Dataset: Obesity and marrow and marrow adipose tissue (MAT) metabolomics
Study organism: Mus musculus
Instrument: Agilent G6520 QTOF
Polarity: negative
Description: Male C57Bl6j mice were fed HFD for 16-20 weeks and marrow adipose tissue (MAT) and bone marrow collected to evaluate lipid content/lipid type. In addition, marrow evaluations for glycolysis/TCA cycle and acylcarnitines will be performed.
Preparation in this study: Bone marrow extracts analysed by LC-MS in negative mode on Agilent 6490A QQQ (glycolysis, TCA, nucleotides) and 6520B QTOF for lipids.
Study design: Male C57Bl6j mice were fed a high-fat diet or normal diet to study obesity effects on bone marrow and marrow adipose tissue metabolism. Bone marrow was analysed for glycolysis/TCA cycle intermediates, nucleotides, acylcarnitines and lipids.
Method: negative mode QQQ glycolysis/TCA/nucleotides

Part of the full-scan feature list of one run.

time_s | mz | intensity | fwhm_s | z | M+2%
115 | 766.546 | 1.1e4 | 16 | 1 | -
115 | 812.549 | 9.8e3 | 11 | 1 | -
115 | 764.562 | 9.3e3 | 13 | - | -
115 | 830.596 | 9.0e3 | 13 | - | -
115 | 417.326 | 7.6e3 | 12 | - | -
115 | 852.609 | 7.4e3 | 11 | 1 | 88
115 | 787.599 | 7.3e3 | 14 | - | -
115 | 770.575 | 7.2e3 | 15 | - | -
115 | 750.537 | 7.2e3 | 14 | - | -
116 | 697.485 | 2.5e4 | 13 | - | -
116 | 616.474 | 2.3e4 | 15 | 1 | 15
116 | 788.552 | 1.9e4 | 11 | - | -
116 | 725.521 | 1.6e4 | 12 | - | -
116 | 784.589 | 1.2e4 | 12 | 1 | 37
116 | 671.479 | 1.2e4 | 14 | - | -
116 | 445.370 | 1.1e4 | 11 | 1 | -
116 | 727.547 | 9.8e3 | 11 | - | -
116 | 596.528 | 8.8e3 | 11 | 1 | 36
116 | 721.486 | 7.9e3 | 14 | - | -
116 | 873.692 | 7.7e3 | 11 | 1 | -
116 | 673.496 | 7.5e3 | 14 | - | -
117 | 281.250 | 5.4e4 | 10 | 1 | -
117 | 279.234 | 4.2e4 | 10 | 1 | -
117 | 461.366 | 3.5e4 | 10 | 1 | 8
117 | 698.553 | 3.1e4 | 10 | - | -
117 | 756.553 | 2.5e4 | 13 | 1 | -
117 | 699.524 | 2.2e4 | 12 | - | -
117 | 620.601 | 2.0e4 | 11 | 1 | 23
117 | 536.507 | 1.9e4 | 10 | 1 | 24
117 | 726.555 | 1.8e4 | 10 | - | -
117 | 634.616 | 1.5e4 | 11 | 1 | 27
117 | 782.633 | 1.5e4 | 11 | 1 | -
117 | 708.652 | 1.4e4 | 11 | 1 | 25
117 | 758.568 | 1.4e4 | 12 | - | -
117 | 700.559 | 1.3e4 | 5 | 1 | -
117 | 808.652 | 1.3e4 | 7 | 1 | -
117 | 680.602 | 1.3e4 | 12 | 1 | -
117 | 734.540 | 1.3e4 | 15 | 1 | 56
117 | 336.329 | 1.2e4 | 12 | 1 | -
117 | 810.667 | 1.2e4 | 7 | 1 | 33
117 | 723.504 | 1.1e4 | 14 | - | -
117 | 706.637 | 1.0e4 | 11 | 1 | -
117 | 654.557 | 1.0e4 | 15 | - | -
117 | 653.497 | 9.8e3 | 11 | - | -
117 | 714.560 | 9.6e3 | 11 | 1 | -
117 | 642.494 | 8.7e3 | 15 | - | -
117 | 618.583 | 8.1e3 | 11 | 1 | -
117 | 655.522 | 7.6e3 | 7 | - | -
117 | 600.513 | 7.3e3 | 14 | 1 | 58
117 | 796.655 | 7.3e3 | 8 | 1 | -
117 | 253.218 | 7.2e3 | 11 | - | -
117 | 242.177 | 7.1e3 | 14 | 1 | -
118 | 648.632 | 3.9e4 | 11 | 1 | 18
118 | 682.594 | 3.4e4 | 15 | 1 | -
118 | 255.234 | 3.3e4 | 12 | 1 | -
118 | 646.616 | 2.9e4 | 10 | 1 | -
118 | 572.483 | 2.4e4 | 15 | 1 | 47
118 | 283.265 | 2.0e4 | 16 | 1 | -
118 | 670.589 | 2.0e4 | 15 | 1 | -
118 | 642.501 | 1.1e4 | 9 | 1 | -
118 | 724.550 | 9.5e3 | 11 | - | -
118 | 628.540 | 7.8e3 | 15 | - | -
119 | 684.606 | 5.3e4 | 15 | 1 | 42
119 | 429.375 | 3.0e4 | 13 | 1 | -
119 | 656.576 | 2.8e4 | 15 | 1 | 47
119 | 415.357 | 1.6e4 | 9 | 1 | -
119 | 59.014 | 1.0e4 | 26 | - | -
119 | 644.590 | 7.7e3 | 9 | - | -
120 | 687.592 | 9.8e3 | 13 | 1 | -
121 | 409.238 | 3.2e4 | 24 | 1 | -
121 | 435.253 | 1.6e4 | 23 | 1 | -
122 | 437.269 | 1.2e4 | 22 | 1 | -
122 | 433.239 | 1.1e4 | 23 | 1 | -
123 | 602.346 | 1.2e4 | 23 | 1 | 48
124 | 566.351 | 8.5e3 | 14 | 1 | -
127 | 163.062 | 3.3e4 | 17 | - | -
127 | 112.052 | 3.3e4 | 12 | 1 | -
127 | 223.083 | 1.5e4 | 18 | 1 | -
127 | 113.026 | 1.0e4 | 15 | - | -
133 | 201.037 | 1.2e4 | 12 | - | -
135 | 215.034 | 5.7e5 | 11 | 1 | 35
135 | 243.064 | 1.4e4 | 11 | 1 | -
136 | 279.040 | 6.9e4 | 10 | 1 | -
136 | 199.038 | 3.2e4 | 11 | 1 | -
136 | 281.044 | 2.8e4 | 10 | 1 | -
136 | 134.895 | 2.4e4 | 10 | 1 | 33
136 | 397.179 | 2.0e4 | 11 | 1 | 39
136 | 621.322 | 1.7e4 | 10 | 1 | 43
137 | 116.929 | 1.2e4 | 10 | - | -
137 | 585.350 | 9.4e3 | 27 | 1 | -
138 | 248.974 | 2.5e4 | 12 | - | -
139 | 264.162 | 1.1e4 | 6 | 1 | -
140 | 530.305 | 3.4e5 | 4 | 1 | 34
140 | 558.332 | 1.0e5 | 5 | 1 | 29
140 | 820.564 | 5.8e4 | 4 | 1 | 43
140 | 796.550 | 2.0e4 | 7 | 1 | 43
140 | 528.294 | 1.4e4 | 5 | - | -
141 | 737.536 | 3.9e4 | 7 | - | -
141 | 735.531 | 9.4e3 | 7 | - | -
141 | 504.310 | 7.9e3 | 9 | - | -
142 | 750.548 | 5.5e5 | 4 | 1 | 19
142 | 748.533 | 5.5e5 | 4 | 1 | -
142 | 722.517 | 4.3e5 | 4 | 1 | -
142 | 766.543 | 3.8e5 | 4 | 1 | 20
142 | 746.517 | 2.6e5 | 4 | 1 | -
142 | 742.543 | 2.6e5 | 4 | 1 | 21
142 | 762.516 | 2.2e5 | 4 | 1 | -
142 | 764.528 | 2.2e5 | 4 | - | -
142 | 738.515 | 2.2e5 | 4 | 1 | -
142 | 724.530 | 1.7e5 | 4 | 1 | -
142 | 774.547 | 1.7e5 | 4 | 1 | -
142 | 740.527 | 1.6e5 | 4 | 1 | -
142 | 726.547 | 1.3e5 | 4 | 1 | 24
142 | 790.543 | 1.3e5 | 4 | 1 | -
142 | 714.512 | 1.2e5 | 4 | 1 | -
142 | 772.533 | 1.1e5 | 4 | 1 | -
142 | 776.560 | 9.3e4 | 4 | 1 | -
142 | 698.517 | 9.2e4 | 4 | 1 | -
142 | 736.527 | 5.0e4 | 4 | - | -
142 | 716.525 | 4.8e4 | 5 | 1 | 14
142 | 788.530 | 4.8e4 | 4 | 1 | -
142 | 816.573 | 4.7e4 | 5 | 1 | -
142 | 700.530 | 3.6e4 | 5 | 1 | -
142 | 409.239 | 3.6e4 | 6 | 1 | 4
142 | 720.502 | 3.6e4 | 4 | 1 | -
142 | 761.580 | 3.4e4 | 5 | - | -
142 | 782.540 | 2.9e4 | 5 | 1 | -
142 | 780.540 | 2.4e4 | 5 | 1 | -
142 | 806.544 | 2.0e4 | 5 | 1 | -
142 | 760.533 | 1.9e4 | 4 | - | -
142 | 584.365 | 1.7e4 | 6 | - | -
142 | 754.549 | 1.6e4 | 5 | - | -
142 | 435.254 | 1.5e4 | 6 | 1 | -
142 | 712.519 | 1.3e4 | 4 | 1 | -
142 | 433.239 | 1.2e4 | 6 | 1 | -
142 | 734.529 | 1.2e4 | 5 | - | -
142 | 814.545 | 1.0e4 | 5 | - | -
142 | 756.544 | 9.5e3 | 6 | 1 | 96
142 | 437.269 | 9.1e3 | 7 | 1 | -
142 | 841.582 | 9.0e3 | 5 | - | -
142 | 759.562 | 8.9e3 | 4 | - | -
142 | 494.329 | 7.4e3 | 6 | - | -
143 | 498.933 | 2.8e4 | 6 | 1 | 5
143 | 808.554 | 2.2e4 | 6 | 1 | 30
143 | 509.335 | 2.1e4 | 6 | 1 | -
143 | 844.607 | 2.1e4 | 5 | - | -
143 | 541.308 | 1.6e4 | 6 | - | -
143 | 495.320 | 1.6e4 | 6 | 1 | 9
143 | 784.554 | 1.4e4 | 6 | 1 | -
143 | 845.624 | 1.2e4 | 5 | 1 | 47
143 | 659.517 | 1.0e4 | 6 | 1 | 14
143 | 771.541 | 8.8e3 | 5 | - | -
143 | 832.562 | 7.3e3 | 9 | - | -
143 | 868.609 | 7.1e3 | 5 | - | -
143 | 542.319 | 7.0e3 | 9 | - | -
144 | 566.353 | 1.0e4 | 7 | 1 | -
144 | 616.473 | 7.5e3 | 7 | 1 | 17
146 | 489.280 | 1.2e4 | 7 | - | -
148 | 473.286 | 1.2e4 | 6 | 1 | -
149 | 465.308 | 2.1e5 | 5 | 1 | 10
149 | 421.229 | 1.2e5 | 6 | 1 | 8
149 | 493.339 | 1.3e4 | 6 | 1 | -
149 | 505.335 | 7.5e3 | 7 | - | -
150 | 464.317 | 3.6e4 | 7 | - | -
150 | 528.310 | 7.3e3 | 6 | 1 | -
151 | 480.312 | 1.6e5 | 7 | 1 | 5
151 | 526.295 | 2.4e4 | 7 | 1 | -
151 | 462.302 | 2.0e4 | 7 | 1 | -
151 | 778.519 | 1.2e4 | 6 | 1 | -
151 | 368.977 | 9.8e3 | 6 | - | -
152 | 524.281 | 7.8e4 | 8 | 1 | -
152 | 436.286 | 3.1e4 | 7 | 1 | 16
152 | 293.180 | 2.0e4 | 6 | 1 | -
153 | 500.281 | 1.6e5 | 8 | 1 | 14
153 | 478.296 | 1.5e5 | 8 | 1 | -
153 | 395.391 | 1.6e4 | 7 | 1 | -
153 | 368.900 | 1.1e4 | 6 | - | -
153 | 366.903 | 1.1e4 | 6 | - | -
153 | 611.527 | 8.0e3 | 7 | - | -
154 | 476.281 | 2.7e5 | 8 | 1 | -
154 | 452.281 | 1.1e5 | 8 | 1 | 4
154 | 339.202 | 6.2e4 | 6 | 1 | 8
154 | 367.360 | 4.0e4 | 7 | 1 | -
154 | 112.052 | 3.1e4 | 23 | - | -
154 | 381.374 | 2.0e4 | 7 | - | -
154 | 794.516 | 1.6e4 | 7 | 1 | 25
154 | 393.375 | 1.3e4 | 7 | 1 | -
154 | 498.266 | 9.7e3 | 8 | - | -
154 | 439.383 | 9.3e3 | 7 | 1 | -
155 | 265.150 | 4.3e4 | 6 | 1 | 7
155 | 391.360 | 1.1e4 | 7 | 1 | -
155 | 437.370 | 1.0e4 | 8 | - | -
155 | 379.359 | 8.6e3 | 7 | 1 | -
155 | 474.267 | 8.1e3 | 6 | 1 | -
156 | 325.187 | 5.9e5 | 6 | 1 | 6
156 | 365.345 | 3.2e4 | 7 | 1 | -
156 | 355.289 | 1.9e4 | 7 | 1 | -
156 | 435.365 | 9.8e3 | 9 | - | -
157 | 339.329 | 3.9e4 | 7 | 1 | -
157 | 353.344 | 2.4e4 | 6 | 1 | -
157 | 363.328 | 8.1e3 | 7 | 1 | -
157 | 433.368 | 8.0e3 | 6 | - | -
158 | 311.171 | 5.4e5 | 6 | 1 | 6
158 | 240.980 | 4.3e4 | 6 | 1 | 6
158 | 555.466 | 2.1e4 | 7 | 1 | 10
158 | 351.328 | 8.2e3 | 8 | 1 | -
158 | 425.394 | 7.6e3 | 4 | - | -
159 | 337.313 | 1.8e4 | 7 | 1 | -
159 | 423.385 | 1.2e4 | 9 | 1 | -
160 | 411.386 | 2.8e4 | 8 | 1 | -
160 | 163.062 | 2.1e4 | 42 | 1 | -
160 | 421.370 | 1.2e4 | 8 | 1 | -
160 | 359.297 | 7.8e3 | 7 | 1 | -
161 | 885.555 | 2.8e5 | 10 | 1 | 25
161 | 297.155 | 1.5e5 | 8 | 1 | 6
161 | 311.297 | 7.9e4 | 7 | 1 | -
161 | 883.538 | 2.8e4 | 10 | 1 | -
161 | 409.371 | 1.4e4 | 10 | 1 | -
161 | 223.084 | 1.3e4 | 27 | - | -
162 | 357.282 | 8.7e3 | 7 | 1 | -
163 | 309.282 | 1.3e5 | 8 | 1 | -
163 | 441.397 | 1.5e4 | 9 | 1 | -
163 | 333.280 | 9.7e3 | 8 | 1 | -
164 | 861.554 | 9.9e4 | 12 | 1 | 28
164 | 331.266 | 8.0e4 | 8 | 1 | -
164 | 857.523 | 5.2e4 | 10 | 1 | -
164 | 244.910 | 2.1e4 | 7 | 1 | 89
165 | 327.236 | 3.5e5 | 7 | 1 | -
165 | 329.250 | 1.4e5 | 9 | 1 | -
165 | 859.537 | 3.9e4 | 10 | 1 | -
165 | 299.261 | 1.9e4 | 12 | 1 | -
165 | 315.138 | 7.7e3 | 9 | - | -
166 | 283.266 | 3.5e6 | 9 | 1 | 2
166 | 307.266 | 1.1e5 | 8 | 1 | -
166 | 229.055 | 7.7e4 | 7 | 1 | 6
166 | 447.335 | 1.3e4 | 7 | 1 | -
167 | 833.523 | 8.8e4 | 9 | 1 | -
167 | 835.537 | 6.1e4 | 10 | 1 | 14
167 | 295.266 | 3.3e4 | 8 | 1 | -
167 | 395.192 | 2.5e4 | 8 | 1 | -
167 | 427.219 | 1.6e4 | 8 | 1 | 11
167 | 901.550 | 1.2e4 | 9 | 1 | 28
167 | 363.215 | 9.1e3 | 9 | 1 | -
168 | 305.250 | 2.0e5 | 8 | 1 | -
168 | 437.058 | 1.1e4 | 6 | 1 | -
169 | 281.251 | 9.8e6 | 9 | 1 | -
169 | 303.236 | 9.6e5 | 8 | 1 | -
169 | 445.320 | 3.3e4 | 9 | 1 | -
169 | 807.507 | 1.7e4 | 8 | 1 | -
169 | 339.212 | 1.3e4 | 9 | 1 | -
169 | 483.299 | 8.0e3 | 8 | 1 | 19
169 | 809.521 | 7.1e3 | 8 | 1 | -
170 | 269.251 | 1.7e5 | 8 | 1 | -
170 | 461.315 | 2.0e4 | 9 | 1 | -
170 | 377.239 | 1.3e4 | 10 | 1 | -
170 | 317.226 | 1.1e4 | 7 | 1 | -
171 | 301.220 | 1.1e5 | 8 | 1 | -
171 | 605.410 | 5.3e4 | 7 | 1 | 24
171 | 581.377 | 1.3e4 | 7 | 1 | 11
171 | 227.040 | 1.1e4 | 7 | 1 | -
172 | 271.231 | 6.0e4 | 8 | 1 | -
172 | 213.024 | 5.9e4 | 7 | 1 | -
172 | 203.005 | 1.9e4 | 6 | - | -
172 | 459.299 | 1.9e4 | 8 | 1 | -
172 | 611.232 | 8.3e3 | 7 | 1 | -
172 | 613.246 | 7.0e3 | 6 | 1 | -
173 | 279.235 | 8.1e6 | 9 | 1 | -
173 | 367.162 | 1.1e6 | 7 | 1 | -
173 | 369.176 | 7.1e5 | 7 | 1 | 6
173 | 267.235 | 9.3e4 | 9 | 1 | -
173 | 591.394 | 6.3e4 | 7 | 1 | 10
173 | 201.024 | 3.6e4 | 6 | 1 | -
173 | 443.304 | 2.3e4 | 7 | 1 | -
173 | 231.000 | 2.1e4 | 4 | 1 | 38
173 | 315.213 | 1.1e4 | 9 | 1 | -
174 | 255.235 | 8.1e6 | 8 | 1 | 2
174 | 277.220 | 9.5e5 | 7 | 1 | -
174 | 419.305 | 2.9e4 | 7 | 1 | -
174 | 351.223 | 2.0e4 | 8 | 1 | -
174 | 509.293 | 1.3e4 | 8 | 1 | -
174 | 435.302 | 9.1e3 | 8 | - | -
175 | 248.975 | 6.8e4 | 7 | 1 | -
175 | 199.009 | 5.9e4 | 5 | 1 | -
175 | 297.246 | 3.4e4 | 22 | 1 | -
175 | 577.379 | 2.6e4 | 8 | 1 | -
175 | 275.204 | 2.3e4 | 7 | 1 | -
175 | 579.393 | 1.4e4 | 7 | 1 | -
175 | 220.944 | 1.0e4 | 5 | - | -
175 | 265.218 | 9.4e3 | 6 | - | -
175 | 119.049 | 9.3e3 | 4 | - | -
176 | 253.220 | 1.7e6 | 7 | 1 | -
176 | 241.219 | 1.8e5 | 7 | 1 | -
176 | 507.279 | 8.0e3 | 8 | 1 | -
177 | 251.203 | 5.0e4 | 8 | 1 | -
177 | 249.187 | 2.3e4 | 6 | 1 | -
177 | 343.231 | 2.1e4 | 8 | 1 | -
177 | 239.202 | 1.7e4 | 7 | 1 | -
177 | 345.245 | 7.1e3 | 9 | 1 | -
178 | 187.008 | 2.4e6 | 7 | 1 | 5
178 | 107.051 | 1.0e5 | 7 | 1 | -
178 | 293.214 | 1.3e4 | 10 | - | -
178 | 492.103 | 1.0e4 | 6 | 1 | 17
179 | 227.204 | 1.4e6 | 8 | 1 | 2
179 | 397.208 | 1.2e5 | 8 | 1 | -
180 | 319.230 | 8.8e4 | 9 | 1 | -
180 | 399.221 | 3.5e4 | 8 | 1 | 8
180 | 321.244 | 1.1e4 | 9 | 1 | -
180 | 551.362 | 1.1e4 | 8 | 1 | -
181 | 245.051 | 1.7e5 | 7 | 1 | 7
181 | 225.188 | 1.6e5 | 9 | 1 | -
182 | 223.171 | 3.3e4 | 10 | 1 | -
182 | 213.187 | 2.0e4 | 9 | 1 | -
182 | 299.260 | 1.6e4 | 13 | - | -
182 | 317.214 | 1.1e4 | 12 | 1 | -
183 | 172.993 | 3.6e5 | 8 | 1 | 5
183 | 130.088 | 3.1e5 | 46 | 1 | -
183 | 277.147 | 3.2e4 | 9 | 1 | -
183 | 175.044 | 9.6e3 | 57 | - | -
183 | 465.292 | 7.6e3 | 10 | 1 | -
184 | 203.003 | 7.8e4 | 8 | 1 | -
185 | 237.152 | 1.4e4 | 10 | 1 | -
185 | 561.383 | 1.2e4 | 9 | 1 | 11
185 | 211.172 | 1.2e4 | 10 | 1 | -
186 | 199.172 | 4.6e5 | 10 | 1 | 1
186 | 295.230 | 4.8e4 | 12 | 1 | -
186 | 371.191 | 3.3e4 | 10 | 1 | -
186 | 179.058 | 2.6e4 | 72 | 1 | -
187 | 299.205 | 7.5e3 | 10 | 1 | -
187 | 350.030 | 7.0e3 | 9 | 1 | 17
188 | 383.156 | 7.1e4 | 10 | 1 | -
188 | 197.156 | 4.1e4 | 12 | 1 | -
188 | 385.171 | 1.9e4 | 13 | 1 | -
189 | 195.140 | 1.4e4 | 14 | 1 | -
190 | 231.023 | 2.8e4 | 10 | 1 | 36
190 | 317.061 | 2.1e4 | 10 | - | -
190 | 319.058 | 8.0e3 | 10 | 1 | -
191 | 293.182 | 1.8e4 | 10 | 1 | -
191 | 310.152 | 1.4e4 | 46 | - | -
192 | 188.988 | 2.7e5 | 8 | 1 | 5
192 | 109.030 | 3.0e4 | 9 | 1 | -
194 | 413.203 | 6.6e4 | 13 | 1 | 20
194 | 187.135 | 1.4e4 | 18 | 1 | -
195 | 810.533 | 1.6e4 | 10 | 1 | 24
195 | 296.137 | 6.9e3 | 34 | - | -
196 | 116.072 | 1.4e5 | 56 | 1 | 1
196 | 171.140 | 1.1e5 | 13 | 1 | -
196 | 183.140 | 2.0e4 | 13 | 1 | -
196 | 351.221 | 1.1e4 | 35 | 1 | -
197 | 161.988 | 1.7e4 | 10 | 1 | 5
197 | 315.256 | 8.7e3 | 14 | 1 | -
198 | 204.982 | 5.6e4 | 8 | 1 | 7
198 | 188.004 | 2.4e4 | 12 | - | -
198 | 205.124 | 1.9e4 | 13 | 1 | -
198 | 193.124 | 1.7e4 | 13 | 1 | -
198 | 185.121 | 1.6e4 | 10 | - | -
198 | 161.134 | 1.3e4 | 13 | 1 | -
198 | 159.118 | 1.1e4 | 14 | 1 | -
198 | 335.225 | 1.1e4 | 15 | 1 | -
198 | 113.026 | 1.0e4 | 76 | - | -
198 | 125.024 | 7.5e3 | 8 | - | -
198 | 788.549 | 7.5e3 | 10 | 1 | 19
198 | 213.151 | 7.5e3 | 20 | - | -
199 | 599.324 | 8.1e4 | 13 | 1 | 8
199 | 397.224 | 8.7e3 | 15 | - | -
199 | 487.326 | 8.3e3 | 17 | 1 | -
200 | 173.988 | 3.8e4 | 12 | 1 | 6
200 | 153.021 | 3.5e4 | 9 | 1 | -
200 | 169.124 | 3.3e4 | 17 | 1 | -
200 | 218.035 | 6.9e3 | 49 | - | -
201 | 481.284 | 2.0e4 | 15 | 1 | 16
201 | 415.324 | 1.5e4 | 14 | 1 | 8
201 | 226.019 | 1.3e4 | 9 | 1 | -
203 | 286.148 | 1.0e4 | 13 | 1 | -
204 | 157.124 | 2.4e4 | 15 | 1 | -
204 | 352.088 | 1.5e4 | 17 | 1 | 10
205 | 619.293 | 8.5e4 | 14 | 1 | 25
205 | 367.110 | 3.2e4 | 19 | 1 | -
205 | 597.308 | 3.0e4 | 14 | 1 | -
205 | 243.066 | 1.2e4 | 51 | - | -
205 | 429.303 | 1.0e4 | 17 | 1 | -
205 | 366.112 | 7.7e3 | 21 | - | -
206 | 215.034 | 2.4e5 | 46 | 1 | 35
206 | 221.083 | 3.0e4 | 15 | - | -
206 | 425.185 | 1.0e4 | 12 | 1 | 14
207 | 167.108 | 1.0e4 | 21 | 1 | -
208 | 595.292 | 4.2e4 | 14 | 1 | -
208 | 241.089 | 1.7e4 | 14 | - | -
209 | 498.292 | 4.8e4 | 15 | 1 | 12
209 | 571.292 | 1.4e4 | 14 | 1 | 10
211 | 344.137 | 1.3e4 | 14 | - | -
212 | 449.257 | 4.2e4 | 14 | 1 | 7
212 | 212.004 | 3.0e5 | 9 | 1 | 5
212 | 129.057 | 2.3e5 | 15 | - | -
212 | 143.108 | 6.0e4 | 15 | 1 | -
212 | 165.089 | 4.9e4 | 18 | - | -
212 | 147.047 | 9.4e3 | 27 | - | -
212 | 233.014 | 8.3e3 | 13 | 1 | -
213 | 164.073 | 1.9e5 | 26 | - | -
213 | 230.014 | 5.1e4 | 13 | 1 | 7
213 | 292.086 | 2.8e4 | 12 | - | -
